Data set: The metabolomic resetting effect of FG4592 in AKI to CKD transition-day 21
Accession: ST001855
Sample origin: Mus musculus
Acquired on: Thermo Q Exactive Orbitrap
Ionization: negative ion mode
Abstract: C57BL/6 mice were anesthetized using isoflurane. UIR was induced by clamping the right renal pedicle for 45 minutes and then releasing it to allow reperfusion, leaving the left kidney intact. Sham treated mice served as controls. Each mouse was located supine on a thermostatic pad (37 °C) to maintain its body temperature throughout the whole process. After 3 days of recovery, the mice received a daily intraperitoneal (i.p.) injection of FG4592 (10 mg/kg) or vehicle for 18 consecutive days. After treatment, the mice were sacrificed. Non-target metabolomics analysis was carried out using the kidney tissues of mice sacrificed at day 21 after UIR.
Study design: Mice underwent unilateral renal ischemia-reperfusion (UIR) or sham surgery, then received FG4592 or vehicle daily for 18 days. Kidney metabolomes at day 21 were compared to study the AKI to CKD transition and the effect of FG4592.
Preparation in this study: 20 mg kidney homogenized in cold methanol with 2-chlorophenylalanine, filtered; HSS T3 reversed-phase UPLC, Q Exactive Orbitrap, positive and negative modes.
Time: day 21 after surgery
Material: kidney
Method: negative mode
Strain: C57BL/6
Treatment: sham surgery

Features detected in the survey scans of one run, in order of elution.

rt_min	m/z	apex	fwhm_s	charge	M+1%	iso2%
12.57	504.272	3.3e4	12	-	-	-
12.59	161.913	2.4e5	109	-	-	-
12.59	199.804	1.5e5	25	-	-	-
12.59	202.965	1.3e5	63	-	-	-
12.59	216.013	5.9e4	101	-	-	-
12.59	138.959	5.6e4	61	-	-	-
12.59	97.930	4.5e4	47	-	-	-
12.59	457.025	3.8e4	26	-	-	-
12.59	441.103	3.5e4	9	-	-	-
12.61	428.121	1.3e5	4	-	-	-
12.61	249.150	1.2e5	8	-	-	-
12.61	200.092	3.4e4	18	-	-	-
12.61	168.066	3.3e4	15	-	-	-
12.62	267.114	1.2e5	3	-	-	-
12.62	301.112	1.1e5	4	-	-	-
12.62	407.248	1.1e5	61	1	23	-
12.62	482.047	5.4e4	35	-	-	-
12.62	125.899	4.6e4	7	-	-	-
12.62	397.219	3.7e4	5	-	-	-
12.62	169.015	3.6e4	18	-	-	-
12.62	533.006	3.5e4	7	-	-	-
12.64	166.050	2.9e5	5	-	-	-
12.64	155.864	1.0e5	60	-	-	-
12.64	128.958	5.8e4	30	-	-	-
12.64	512.337	5.6e4	15	-	-	-
12.64	176.034	3.4e4	45	-	-	-
12.65	285.078	2.1e5	456	-	-	-
12.65	124.003	1.5e5	105	-	-	-
12.65	575.053	1.2e5	37	-	-	-
12.65	577.050	7.9e4	17	-	-	-
12.65	323.223	6.3e4	4	-	-	-
12.65	180.841	4.1e4	16	-	-	-
12.65	163.907	3.9e4	14	-	-	-
12.65	295.104	3.4e4	12	-	-	-
12.66	205.086	6.2e4	29	-	-	-
12.66	544.103	5.8e4	35	-	-	-
12.66	425.072	5.0e4	4	-	-	-
12.66	256.077	5.0e4	8	-	-	-
12.66	133.922	3.6e4	13	-	-	-
12.66	422.222	3.3e4	24	-	-	-
12.68	552.368	1.7e5	90	-	-	-
12.68	516.087	1.2e5	42	-	-	-
12.68	518.084	6.9e4	38	-	-	-
12.68	452.091	5.3e4	4	-	-	-
12.71	297.048	3.0e5	5	-	-	-
12.71	145.998	4.4e4	11	-	-	-
12.71	195.050	3.9e4	11	-	-	-
12.71	176.010	3.6e4	12	-	-	-
12.71	192.102	3.5e4	6	-	-	-
12.73	129.037	1.6e5	609	-	-	-
12.75	122.023	4.6e5	109	1	9	-
12.75	150.049	4.2e4	12	-	-	-
12.75	119.024	4.1e4	67	-	-	-
12.75	305.097	3.6e4	10	-	-	-
12.77	200.949	5.4e4	38	-	-	-
12.77	178.993	3.6e4	15	-	-	-
12.77	101.932	3.2e4	14	-	-	-
12.80	557.322	1.5e5	16	1	32	-
12.80	313.239	1.3e5	12	-	-	-
12.80	241.217	5.1e4	15	-	-	-
12.80	167.045	5.0e4	87	-	-	-
12.80	309.208	4.3e4	31	-	-	-
12.80	109.028	3.9e4	18	-	-	-
12.82	118.050	4.4e5	133	-	-	-
12.82	277.181	2.4e5	6	-	-	-
12.82	608.320	2.0e5	16	1	36	-
12.82	153.055	4.1e4	30	-	-	-
12.82	307.192	3.9e4	7	-	-	-
12.85	530.303	2.6e5	15	1	29	28
12.85	432.280	2.0e5	8	-	-	-
12.85	612.262	1.3e5	12	1	39	-
12.85	550.353	8.2e4	14	-	-	-
12.85	505.259	5.7e4	10	-	-	-
12.85	135.084	5.2e4	12	-	-	-
12.87	676.311	1.3e5	8	-	-	-
12.87	540.298	1.1e5	12	-	-	-
12.87	125.899	5.7e4	28	-	-	-
12.87	158.045	4.8e4	73	-	-	-
12.87	161.023	4.1e4	19	-	-	-
12.90	533.371	3.7e5	6	-	-	-
12.90	477.247	3.0e5	5	-	-	-
12.90	447.167	1.6e5	5	-	-	-
12.90	238.913	8.3e4	84	-	-	-
12.90	134.035	5.4e4	15	-	-	-
12.90	387.115	4.6e4	70	-	-	-
12.90	186.076	3.8e4	12	-	-	-
12.92	225.113	5.9e4	77	-	-	-
12.92	124.998	4.9e4	70	-	-	-
12.92	161.935	4.8e4	26	-	-	-
12.92	455.354	3.9e4	15	-	-	-
12.95	191.107	2.4e5	6	-	-	-
12.95	243.197	1.0e5	27	-	-	-
12.95	560.381	6.2e4	8	-	-	-
12.95	223.082	5.7e4	99	-	-	-
12.95	142.926	2.7e4	11	-	-	-
12.97	405.232	1.6e5	85	-	-	-
12.97	361.081	3.2e4	25	-	-	-
13.00	843.559	7.5e4	11	-	-	-
13.00	553.372	5.9e4	70	-	-	-
13.00	663.487	4.9e4	8	-	-	-
